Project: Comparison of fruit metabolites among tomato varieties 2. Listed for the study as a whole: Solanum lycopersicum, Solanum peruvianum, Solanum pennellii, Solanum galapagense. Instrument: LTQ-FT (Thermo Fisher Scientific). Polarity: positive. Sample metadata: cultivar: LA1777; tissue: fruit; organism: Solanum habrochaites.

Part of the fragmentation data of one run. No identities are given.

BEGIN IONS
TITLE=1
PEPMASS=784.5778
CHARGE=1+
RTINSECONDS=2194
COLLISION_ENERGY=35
502.6086 40
504.4976 76
521.2185 99
522.4235 100
553.1255 44
599.5019 47
643.4585 99
667.0541 43
710.2646 50
767.3352 42
END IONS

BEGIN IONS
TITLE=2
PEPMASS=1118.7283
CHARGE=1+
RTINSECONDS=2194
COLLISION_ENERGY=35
470.9600 28
585.4113 62
609.2865 100
795.8702 24
964.4719 65
1008.7054 29
1101.0161 89
END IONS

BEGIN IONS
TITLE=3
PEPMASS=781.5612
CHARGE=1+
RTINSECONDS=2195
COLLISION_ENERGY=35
357.1774 25
501.2570 25
502.3950 28
520.3590 41
521.4579 80
548.6871 34
671.5157 63
720.6756 47
721.5270 44
753.7937 100
END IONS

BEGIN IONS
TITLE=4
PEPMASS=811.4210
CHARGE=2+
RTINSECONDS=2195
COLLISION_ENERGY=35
666.2384 16
680.2355 56
680.9743 17
722.8947 12
736.7820 100
737.4658 32
788.3439 19
793.5713 13
1164.5133 8
1165.4603 21
END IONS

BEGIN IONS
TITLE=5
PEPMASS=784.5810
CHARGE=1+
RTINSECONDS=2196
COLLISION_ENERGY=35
387.7460 23
503.3722 45
504.3405 48
521.5732 52
522.3762 47
543.6497 21
599.4744 100
601.7123 38
643.4213 56
694.6617 25
END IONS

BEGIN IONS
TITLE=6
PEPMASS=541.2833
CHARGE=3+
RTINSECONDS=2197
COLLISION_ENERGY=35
491.3594 14
497.8874 5
509.7430 9
525.8280 4
680.0746 5
736.5390 100
END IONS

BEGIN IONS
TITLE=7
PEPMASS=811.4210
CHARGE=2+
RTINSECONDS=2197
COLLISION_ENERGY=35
666.2279 12
680.3311 48
722.8176 11
736.9596 100
788.2682 14
788.9700 8
793.5572 8
1164.4895 6
1165.5212 16
1222.5046 7
END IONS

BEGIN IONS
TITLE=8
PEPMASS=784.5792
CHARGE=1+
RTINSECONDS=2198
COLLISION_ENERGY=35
503.6509 28
504.4272 26
520.2192 18
521.1245 46
523.6614 15
593.3087 24
599.4672 42
601.2227 14
643.5466 100
728.5135 15
END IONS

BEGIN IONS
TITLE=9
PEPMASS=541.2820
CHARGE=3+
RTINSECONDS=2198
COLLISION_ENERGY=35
481.9953 2
491.3482 12
497.9080 5
509.6904 10
525.5434 6
582.7772 2
680.4247 3
736.5288 100
737.4625 2
END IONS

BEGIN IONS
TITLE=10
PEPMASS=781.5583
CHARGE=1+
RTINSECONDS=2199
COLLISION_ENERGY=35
371.0868 71
500.3224 53
522.1293 42
619.5665 36
680.3834 31
698.5980 100
699.8898 50
701.2213 56
708.2173 61
763.5012 92
END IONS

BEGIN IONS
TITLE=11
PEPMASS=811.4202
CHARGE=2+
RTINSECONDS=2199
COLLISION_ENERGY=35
666.2128 18
679.7648 12
680.4628 49
722.9076 16
736.7469 100
737.4831 38
788.4195 21
1164.6472 10
1165.5505 19
1222.4745 10
END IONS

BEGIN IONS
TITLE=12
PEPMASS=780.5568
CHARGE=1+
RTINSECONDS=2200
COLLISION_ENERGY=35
500.2524 78
502.3282 100
518.3027 37
520.4537 29
597.2490 37
631.3611 37
694.6148 63
697.1971 28
721.3616 54
737.6448 31
END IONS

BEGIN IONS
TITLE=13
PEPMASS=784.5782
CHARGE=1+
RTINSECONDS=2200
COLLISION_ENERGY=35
474.4899 22
503.3420 100
504.2214 57
520.3889 37
521.6080 70
522.4948 23
599.4564 18
622.0930 58
643.5703 92
694.0192 55
END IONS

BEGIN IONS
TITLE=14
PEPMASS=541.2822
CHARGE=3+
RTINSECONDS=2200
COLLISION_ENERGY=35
456.2734 3
491.3732 25
498.0856 6
509.6915 18
525.7352 10
582.7770 3
626.3830 3
680.0447 11
736.2773 100
736.9047 74
END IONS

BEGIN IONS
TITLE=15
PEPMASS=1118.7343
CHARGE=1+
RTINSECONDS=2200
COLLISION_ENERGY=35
608.4186 59
609.2413 83
609.8909 26
610.5551 38
779.2130 14
1002.7534 27
1018.5273 100
1100.8862 61
END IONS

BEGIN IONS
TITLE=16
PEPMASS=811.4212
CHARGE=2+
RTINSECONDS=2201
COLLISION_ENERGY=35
666.2007 8
680.2786 35
680.9753 13
722.8311 11
736.9517 100
788.4886 18
793.6039 8
1164.4561 5
1165.5353 16
1222.5830 6
END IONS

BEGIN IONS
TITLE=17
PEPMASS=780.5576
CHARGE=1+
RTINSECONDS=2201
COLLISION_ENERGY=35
425.4739 65
469.1104 37
500.5075 91
518.0523 61
597.4836 74
618.1454 56
643.3192 39
694.4778 68
721.1884 100
722.1440 36
END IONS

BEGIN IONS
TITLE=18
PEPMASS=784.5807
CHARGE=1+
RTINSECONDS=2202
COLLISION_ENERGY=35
502.5553 64
504.4926 63
520.1757 57
521.8254 50
599.6463 43
643.3607 100
643.9987 79
686.2259 68
725.5344 44
768.5601 51
END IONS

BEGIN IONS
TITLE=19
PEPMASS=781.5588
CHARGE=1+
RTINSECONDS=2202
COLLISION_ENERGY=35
417.9595 27
501.2968 32
502.8216 26
545.3505 22
671.2044 29
698.3021 44
706.4246 50
722.7155 22
759.3329 28
763.3400 100
END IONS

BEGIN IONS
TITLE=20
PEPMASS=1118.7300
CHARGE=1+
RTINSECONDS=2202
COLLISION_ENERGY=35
609.9303 76
633.3574 34
775.9866 41
779.1415 30
786.4571 16
1072.4740 48
1086.5247 48
1100.1973 8
1100.8236 100
END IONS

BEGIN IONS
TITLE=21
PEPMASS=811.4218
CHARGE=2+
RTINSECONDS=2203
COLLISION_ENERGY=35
666.2470 10
680.2424 47
680.9800 12
722.7582 10
736.8985 100
788.2366 10
788.9697 7
793.7044 8
1164.5333 7
1165.5331 15
END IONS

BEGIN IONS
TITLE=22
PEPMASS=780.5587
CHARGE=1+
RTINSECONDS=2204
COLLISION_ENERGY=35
467.6609 28
500.2216 100
502.3631 99
520.3610 40
597.6179 67
600.4634 25
632.2960 40
655.4553 33
694.4914 31
733.9044 48
END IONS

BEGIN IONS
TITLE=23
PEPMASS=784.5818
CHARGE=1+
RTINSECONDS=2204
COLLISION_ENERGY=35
502.3981 50
503.2922 57
504.2884 80
521.3985 56
553.4822 30
643.5562 100
696.6729 22
728.4189 19
737.6389 18
767.7056 20
END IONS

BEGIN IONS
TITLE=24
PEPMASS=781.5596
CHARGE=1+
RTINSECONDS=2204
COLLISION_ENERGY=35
240.2595 45
301.0189 37
431.1303 47
502.4420 47
503.4500 100
570.6523 42
698.4295 75
722.3122 74
763.4077 57
764.1987 48
END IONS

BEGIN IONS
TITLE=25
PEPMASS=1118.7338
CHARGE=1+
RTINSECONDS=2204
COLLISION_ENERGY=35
395.9370 30
421.2154 14
431.5017 28
609.4985 28
732.2429 18
744.0004 16
905.4866 67
1014.5559 29
1085.4407 11
1101.5295 100
END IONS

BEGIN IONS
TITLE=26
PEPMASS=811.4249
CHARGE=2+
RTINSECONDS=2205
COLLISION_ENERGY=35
666.2406 14
680.3876 66
722.8447 16
736.7885 100
737.4521 37
788.4641 27
793.9956 10
1066.5326 9
1165.5283 20
1222.5073 8
END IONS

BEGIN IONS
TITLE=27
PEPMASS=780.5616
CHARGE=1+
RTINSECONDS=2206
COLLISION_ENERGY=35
493.0909 17
500.2855 100
502.5605 91
520.5540 36
532.3430 23
597.8098 22
618.0916 19
697.4481 76
721.2410 36
762.0340 100
END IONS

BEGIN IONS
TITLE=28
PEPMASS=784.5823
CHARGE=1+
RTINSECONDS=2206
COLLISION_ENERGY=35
502.3975 26
503.3281 69
504.4071 100
521.1597 28
522.2462 50
553.3005 51
606.3732 22
643.4545 38
724.9500 31
766.5682 33
END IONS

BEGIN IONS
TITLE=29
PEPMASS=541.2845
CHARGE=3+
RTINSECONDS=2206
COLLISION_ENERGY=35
481.9691 2
491.3693 14
497.7915 2
509.7059 8
525.7380 5
582.9020 3
680.1786 4
736.4908 100
737.4054 2
END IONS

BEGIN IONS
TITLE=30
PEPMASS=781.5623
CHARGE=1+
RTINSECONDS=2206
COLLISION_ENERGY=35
455.6771 48
501.4435 57
502.3059 27
637.4438 41
666.3210 31
683.6700 78
698.4103 100
722.3309 81
745.5751 59
763.1390 72
END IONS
